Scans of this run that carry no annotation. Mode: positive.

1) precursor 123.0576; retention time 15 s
strong (>30%): 80.052 123.058
medium (5-30%): 78.035 96.048
weak (<5%): 79.040 81.045 96.997 97.051 99.008 105.049 106.034

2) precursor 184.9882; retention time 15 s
strong (>30%): 90.948 113.964 114.968 116.972 136.956
medium (5-30%): 84.949 91.950 97.972 109.962 111.971 117.981 118.944 126.969 127.979 132.976 141.961 145.932 154.970

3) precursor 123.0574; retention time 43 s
strong (>30%): 80.052 123.058
medium (5-30%): 78.036 96.045
weak (<5%): 106.030

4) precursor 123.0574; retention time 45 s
strong (>30%): 80.052 123.058
medium (5-30%): 78.035 96.048
weak (<5%): 79.047 98.996 106.034

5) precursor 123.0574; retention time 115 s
strong (>30%): 80.052 123.057
medium (5-30%): 78.036 96.045
weak (<5%): 79.045 81.050 84.966 105.073

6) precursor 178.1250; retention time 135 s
strong (>30%): 91.057 119.051
medium (5-30%): 90.950 92.062 94.039 100.946 116.987 120.049 125.968 131.978 149.025 150.016 153.958 158.968 178.125
weak (<5%): 80.992

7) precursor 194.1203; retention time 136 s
strong (>30%): 107.051 135.045
medium (5-30%): 95.050 108.053 133.046 135.007 136.050 165.008 194.120
weak (<5%): 81.034 81.071 84.961 90.949 103.959 117.070 146.982 147.083 159.015

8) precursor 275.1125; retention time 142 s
strong (>30%): 275.112
medium (5-30%): 79.056 90.953 96.021 97.063 104.055 108.951 125.962 128.989 129.068 143.885 145.092 157.135 183.909 191.103 214.146 219.920 220.000

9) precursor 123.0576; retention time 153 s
strong (>30%): 80.053 123.057
medium (5-30%): 78.036 96.047
weak (<5%): 106.031

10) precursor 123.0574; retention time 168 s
strong (>30%): 80.053 123.057
medium (5-30%): 78.035 96.048
weak (<5%): 81.053 99.950 105.046

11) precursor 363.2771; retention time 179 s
strong (>30%): 153.005 155.021 171.016
medium (5-30%): 75.027 118.010 137.011 138.996 145.068 154.007 157.015 172.020 172.087 172.949 173.023 209.199 210.954 212.956 249.080

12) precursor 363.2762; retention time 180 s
strong (>30%): 155.022 171.016
medium (5-30%): 75.017 77.040 79.059 119.000 120.074 123.057 136.993 152.064 153.004 156.023 157.003 188.115 227.208 232.016 247.109 319.154

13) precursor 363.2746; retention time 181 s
strong (>30%): 137.012 157.002 171.015
medium (5-30%): 75.029 77.011 109.026 119.000 121.018 122.013 139.026 153.005 155.020 172.020 172.995 198.986 249.146 251.151 267.152

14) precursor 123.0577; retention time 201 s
strong (>30%): 80.052 123.058
medium (5-30%): 78.038 96.048
weak (<5%): 79.054 81.054 96.027 106.030

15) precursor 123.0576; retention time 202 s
strong (>30%): 80.052 123.057
medium (5-30%): 78.037 96.045
weak (<5%): 79.038 81.057 82.054 105.047 106.029 116.975

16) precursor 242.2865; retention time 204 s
strong (>30%): 242.288
medium (5-30%): 85.104 101.953 131.086 173.102
weak (<5%): 183.032 185.135

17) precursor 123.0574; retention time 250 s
strong (>30%): 80.052 123.057
medium (5-30%): 81.053 96.044 106.029
weak (<5%): 95.062 111.031 115.966

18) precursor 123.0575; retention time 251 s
strong (>30%): 80.051 123.058
medium (5-30%): 96.047
weak (<5%): 98.945 106.040

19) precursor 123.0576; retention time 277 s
strong (>30%): 80.052 123.058
medium (5-30%): 78.038 96.047
weak (<5%): 116.957

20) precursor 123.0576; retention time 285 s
strong (>30%): 80.052 123.057
medium (5-30%): 83.066 96.045
weak (<5%): 78.033 81.049 95.054 98.066 106.051 107.058 114.041

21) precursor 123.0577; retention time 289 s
strong (>30%): 80.052 123.058
medium (5-30%): 96.048
weak (<5%): 78.032 79.044 81.053 84.044 95.068

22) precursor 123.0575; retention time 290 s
strong (>30%): 80.052 123.058
medium (5-30%): 96.049 106.029
weak (<5%): 78.036 81.063 82.067 83.066 105.069

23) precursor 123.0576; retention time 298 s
strong (>30%): 80.052 123.057
medium (5-30%): 78.036
weak (<5%): 81.055 83.064 84.046 96.048 105.071 106.030 109.035

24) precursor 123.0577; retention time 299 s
strong (>30%): 80.051 123.058
medium (5-30%): 96.049
weak (<5%): 78.038 79.044 81.056 83.063 93.961 100.017 102.958 106.030

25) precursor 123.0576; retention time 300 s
strong (>30%): 80.052 123.057
medium (5-30%): 78.035 81.054 96.045
weak (<5%): 83.061 105.048 105.073 106.030 107.073

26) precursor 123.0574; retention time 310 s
strong (>30%): 80.052 123.058
medium (5-30%): 96.048
weak (<5%): 78.036 81.057 83.059 84.058 105.046 106.030 107.064

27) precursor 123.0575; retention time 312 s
strong (>30%): 80.052 123.058
medium (5-30%): 78.037 81.055 83.063
weak (<5%): 79.045 95.063 95.086 96.048 106.032 107.063

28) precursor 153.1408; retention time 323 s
strong (>30%): 153.140
medium (5-30%): 110.070 125.114 134.001

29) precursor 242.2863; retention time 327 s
strong (>30%): 242.288
medium (5-30%): 105.074 111.043 113.019 129.046 169.060 170.100 197.109 201.107
weak (<5%): 116.047

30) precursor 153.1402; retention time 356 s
strong (>30%): 153.143
medium (5-30%): 77.043 82.067 84.047 93.049 109.070 125.109

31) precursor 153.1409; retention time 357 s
strong (>30%): 153.140
medium (5-30%): 96.083 124.086
weak (<5%): 83.060 109.073 111.089 134.072 136.075

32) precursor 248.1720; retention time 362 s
strong (>30%): 124.090
medium (5-30%): 83.062 107.061 125.092 148.090 165.113
weak (<5%): 80.052 106.068 109.073 124.017 124.154 189.120

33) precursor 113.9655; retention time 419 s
strong (>30%): 90.950 108.960
medium (5-30%): 92.953 100.945 109.044
weak (<5%): 99.947 113.962

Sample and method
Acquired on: maXis
Run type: blank
Title: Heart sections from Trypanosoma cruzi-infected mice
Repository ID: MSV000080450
